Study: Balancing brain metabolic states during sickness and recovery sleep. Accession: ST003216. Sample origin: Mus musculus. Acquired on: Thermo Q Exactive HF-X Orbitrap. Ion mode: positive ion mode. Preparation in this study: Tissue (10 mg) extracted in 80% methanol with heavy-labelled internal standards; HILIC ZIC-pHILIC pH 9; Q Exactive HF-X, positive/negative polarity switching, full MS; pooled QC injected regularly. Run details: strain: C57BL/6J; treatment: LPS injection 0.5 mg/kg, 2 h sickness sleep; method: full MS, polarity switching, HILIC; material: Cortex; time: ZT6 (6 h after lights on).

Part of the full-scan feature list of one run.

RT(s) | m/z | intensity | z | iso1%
5 | 128.1069 | 8.5e6 | - | -
6 | 114.0913 | 9.4e6 | - | -
9 | 104.0705 | 6.4e6 | - | -
18 | 124.0870 | 8.0e6 | - | -
22 | 114.0913 | 9.1e6 | - | -
22 | 104.0705 | 6.5e6 | - | -
29 | 104.0706 | 6.5e6 | - | -
34 | 128.1070 | 8.1e6 | - | -
34 | 104.0706 | 6.7e6 | - | -
41 | 104.0706 | 6.5e6 | - | -
45 | 114.0913 | 9.4e6 | - | -
46 | 124.0870 | 8.4e6 | - | -
46 | 104.0705 | 7.0e6 | - | -
52 | 124.0870 | 9.5e6 | - | -
52 | 128.1069 | 8.4e6 | - | -
55 | 114.0913 | 8.3e6 | - | -
57 | 128.1069 | 8.5e6 | - | -
57 | 104.0705 | 7.3e6 | - | -
62 | 124.0869 | 8.6e6 | - | -
73 | 385.2733 | 6.5e6 | 1 | 22
77 | 836.5429 | 1.5e7 | 1 | 49
81 | 792.5531 | 1.4e7 | 1 | 55
81 | 764.5218 | 1.3e7 | 1 | 44
81 | 748.5269 | 9.8e6 | 1 | 48
82 | 714.4682 | 3.9e8 | 1 | 45
82 | 473.1916 | 6.2e7 | 1 | 27
82 | 307.1286 | 2.1e7 | 1 | 13
82 | 529.2542 | 1.4e7 | 1 | 31
82 | 79.3838 | 1.1e7 | - | -
82 | 585.3167 | 7.8e6 | 1 | 40
82 | 79.3845 | 7.5e6 | - | -
82 | 654.3314 | 6.4e6 | 1 | 33
83 | 730.4630 | 1.4e7 | 1 | 42
83 | 637.3051 | 7.2e6 | 1 | 39
84 | 341.3047 | 6.4e7 | - | -
84 | 359.3152 | 6.3e7 | 1 | 22
84 | 376.3418 | 5.7e7 | 1 | 23
84 | 267.2681 | 1.5e7 | 1 | 16
87 | 119.0855 | 6.8e7 | 1 | 5
87 | 451.3179 | 3.0e7 | 1 | 26
87 | 810.6004 | 1.3e7 | 1 | 60
87 | 788.6162 | 1.3e7 | - | -
87 | 834.6005 | 9.1e6 | 1 | 46
87 | 832.5844 | 9.0e6 | 1 | 49
87 | 325.1391 | 6.5e6 | 1 | 13
88 | 806.5687 | 4.7e7 | 1 | 52
88 | 782.5687 | 4.0e7 | 1 | 47
88 | 135.0804 | 2.6e7 | - | -
88 | 355.2839 | 7.1e6 | 1 | 26
89 | 760.5844 | 1.5e8 | 1 | 45
89 | 454.2908 | 7.1e6 | 1 | 24
90 | 432.2377 | 2.9e8 | 1 | 27
90 | 298.2738 | 3.3e7 | 1 | 18
90 | 281.1383 | 3.2e7 | 1 | 13
90 | 734.5692 | 1.6e7 | 1 | 41
90 | 71.0723 | 1.6e7 | - | -
90 | 107.0855 | 1.5e7 | 1 | 8
90 | 732.5531 | 1.3e7 | 1 | 46
90 | 786.6002 | 1.2e7 | 1 | 49
90 | 758.5687 | 1.0e7 | 1 | 43
90 | 789.6191 | 7.0e6 | 1 | 28
90 | 301.3210 | 6.7e6 | - | -
91 | 415.2111 | 5.7e8 | 1 | 27
91 | 567.5819 | 1.3e8 | 1 | 36
91 | 119.0855 | 1.1e8 | 1 | 10
91 | 91.0542 | 1.2e7 | - | -
91 | 326.3242 | 7.2e6 | 1 | 16
92 | 284.2945 | 1.6e9 | 1 | 20
92 | 256.2633 | 1.3e8 | 1 | 17
92 | 539.5506 | 2.0e7 | 1 | 36
92 | 71.0729 | 1.6e7 | - | -
92 | 342.3080 | 1.1e7 | - | -
93 | 282.2792 | 3.0e7 | 1 | 19
93 | 434.2440 | 9.8e6 | - | -
94 | 325.3210 | 3.5e7 | - | -
94 | 192.1149 | 1.0e7 | 1 | 11
94 | 284.2569 | 6.8e6 | 1 | 21
96 | 284.2859 | 1.1e7 | - | -
98 | 526.2924 | 9.8e6 | 1 | 40
98 | 284.2871 | 9.2e6 | - | -
102 | 302.1959 | 1.7e7 | 1 | 16
103 | 426.3573 | 1.6e7 | 1 | 24
103 | 359.2173 | 8.7e6 | 1 | 16
104 | 174.1488 | 5.6e7 | 1 | 8
106 | 522.3550 | 5.1e7 | 1 | 27
106 | 524.3707 | 2.4e7 | 1 | 26
106 | 400.3418 | 2.0e7 | 1 | 22
106 | 398.3261 | 8.2e6 | 1 | 27
107 | 496.3393 | 1.4e8 | 1 | 26
108 | 216.1958 | 4.1e7 | 1 | 12
108 | 372.3105 | 1.9e7 | 1 | 22
109 | 192.1595 | 5.0e8 | 1 | 10
109 | 174.1489 | 5.6e7 | - | -
109 | 266.1514 | 4.5e7 | - | -
109 | 128.1070 | 2.6e7 | 1 | 7
109 | 247.1664 | 1.5e7 | - | -
109 | 114.0913 | 1.1e7 | 1 | 6
109 | 132.1019 | 9.0e6 | - | -
109 | 239.1389 | 8.6e6 | 1 | 12
109 | 344.2792 | 6.8e6 | - | -
